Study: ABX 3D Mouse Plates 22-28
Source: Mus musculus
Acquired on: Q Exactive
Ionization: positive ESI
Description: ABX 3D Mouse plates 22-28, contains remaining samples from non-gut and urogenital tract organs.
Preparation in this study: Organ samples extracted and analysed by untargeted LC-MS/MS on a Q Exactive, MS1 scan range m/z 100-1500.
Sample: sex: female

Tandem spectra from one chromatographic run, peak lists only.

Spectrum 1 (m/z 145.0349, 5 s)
small, up to 10%: 97.007 | medium, 10 to 30%: 121.966 84.960 | large, over 30%: 122.019

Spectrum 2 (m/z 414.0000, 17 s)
small, up to 10%: 413.997 306.957 | medium, 10 to 30%: 181.979 199.990 163.979 | large, over 30%: 306.993 288.983

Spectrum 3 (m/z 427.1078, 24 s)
medium, 10 to 30%: 136.062 | large, over 30%: 159.028 291.069

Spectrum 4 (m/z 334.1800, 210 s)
small, up to 10%: 319.731 209.043 | medium, 10 to 30%: 246.127 | large, over 30%: 334.179

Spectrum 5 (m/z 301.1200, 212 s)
small, up to 10%: 229.097 213.103 240.087 51.909 | medium, 10 to 30%: 226.073 | large, over 30%: 241.097 283.107 255.113

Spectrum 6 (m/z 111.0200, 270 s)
small, up to 10%: 69.934 55.055 77.999 | medium, 10 to 30%: 89.002 88.952 98.007 70.958 | large, over 30%: 88.004 97.009 70.942 87.004

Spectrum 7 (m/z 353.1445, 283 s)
small, up to 10%: 294.080 183.036 293.072 219.057 161.808 185.050 208.236 58.046 55.921 70.961 | medium, 10 to 30%: 91.054 | large, over 30%: 353.145

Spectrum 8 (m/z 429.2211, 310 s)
small, up to 10%: 365.201 283.123 202.130 265.109 53.059 67.094 | medium, 10 to 30%: 261.101 | large, over 30%: 429.224 243.090 257.106

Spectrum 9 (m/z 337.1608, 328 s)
small, up to 10%: 85.065 108.845 309.726 115.061 57.060 130.840 50.014 | medium, 10 to 30%: 269.136 | large, over 30%: 337.162

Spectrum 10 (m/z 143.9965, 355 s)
small, up to 10%: 97.007 88.023 70.013 61.928 118.967 119.968 114.956 | medium, 10 to 30%: 116.972 79.018 120.023 62.929 103.956 102.970 | large, over 30%: 121.966 122.019 84.960 120.965

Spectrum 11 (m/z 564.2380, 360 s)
small, up to 10%: 228.978 172.952 210.968 154.941 264.058 246.895 302.073 224.014 91.925 223.165 106.093 | medium, 10 to 30%: 504.189 184.073 | large, over 30%: 503.186 104.107 367.195

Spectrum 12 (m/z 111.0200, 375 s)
small, up to 10%: 98.007 88.952 96.009 72.937 70.958 | medium, 10 to 30%: 89.002 70.942 77.999 | large, over 30%: 88.004 87.004 97.009

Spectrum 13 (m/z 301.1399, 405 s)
small, up to 10%: 93.958 | medium, 10 to 30%: 240.099 184.073 | large, over 30%: 301.140

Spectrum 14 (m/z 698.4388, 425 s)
small, up to 10%: 125.000 | medium, 10 to 30%: 86.096 185.077 | large, over 30%: 184.073

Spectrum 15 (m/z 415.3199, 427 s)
small, up to 10%: 349.222 297.275 223.793 91.914 55.936 166.929 92.031 | medium, 10 to 30%: 184.073 | large, over 30%: 415.320

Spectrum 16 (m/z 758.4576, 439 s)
small, up to 10%: 146.981 699.383 104.107 71.073 176.918 189.132 205.938 220.983 | medium, 10 to 30%: 575.390 | large, over 30%: 184.073 86.096

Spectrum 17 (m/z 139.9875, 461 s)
small, up to 10%: 98.961 139.988 | medium, 10 to 30%: 57.935 74.097 | large, over 30%: 116.972

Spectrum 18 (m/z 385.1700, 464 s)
small, up to 10%: 155.001 231.067 235.026 317.105 225.043 285.113 249.039 179.037 203.037 153.992 275.058 195.031 182.994 116.984 152.984 157.015 50.030 | medium, 10 to 30%: 185.011 223.026 215.020 143.000 203.021 209.010 197.010 190.999 201.005 186.990 177.020 131.000 205.016 | large, over 30%: 385.167 189.005 174.990 140.984 170.995 211.026

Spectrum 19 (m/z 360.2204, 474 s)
small, up to 10%: 338.208 | medium, 10 to 30%: 320.197 | large, over 30%: 319.194 337.204

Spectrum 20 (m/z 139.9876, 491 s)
small, up to 10%: 74.097 139.988 | medium, 10 to 30%: 57.935 98.961 | large, over 30%: 116.972

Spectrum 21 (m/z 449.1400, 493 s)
small, up to 10%: 184.074 301.208 98.984 285.877 401.842 148.088 | medium, 10 to 30%: 155.010 183.042 | large, over 30%: 90.977

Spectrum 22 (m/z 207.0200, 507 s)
small, up to 10%: 165.991 156.991 | medium, 10 to 30%: 133.974 184.001 | large, over 30%: 115.964

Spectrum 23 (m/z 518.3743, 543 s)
small, up to 10%: 302.725 399.022 | large, over 30%: 361.192 417.253 473.318 305.129

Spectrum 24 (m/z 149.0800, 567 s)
small, up to 10%: 121.028 105.033 108.056 121.076 | large, over 30%: 149.082

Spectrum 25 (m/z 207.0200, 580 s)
small, up to 10%: 165.991 156.991 | medium, 10 to 30%: 133.974 184.001 | large, over 30%: 115.964

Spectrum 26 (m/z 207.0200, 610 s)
small, up to 10%: 165.990 | medium, 10 to 30%: 133.974 184.001 | large, over 30%: 115.964

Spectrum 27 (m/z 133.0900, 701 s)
small, up to 10%: 105.953 59.930 118.967 62.929 113.996 104.129 100.890 52.968 | medium, 10 to 30%: 89.002 | large, over 30%: 64.927 123.964 89.060

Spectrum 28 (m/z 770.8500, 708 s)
small, up to 10%: 431.709 455.796 740.883 | medium, 10 to 30%: 362.926 | large, over 30%: 226.951 158.964 90.977

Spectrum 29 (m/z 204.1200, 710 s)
small, up to 10%: 154.990 72.937 130.977 | medium, 10 to 30%: 112.967 | large, over 30%: 113.964 131.974
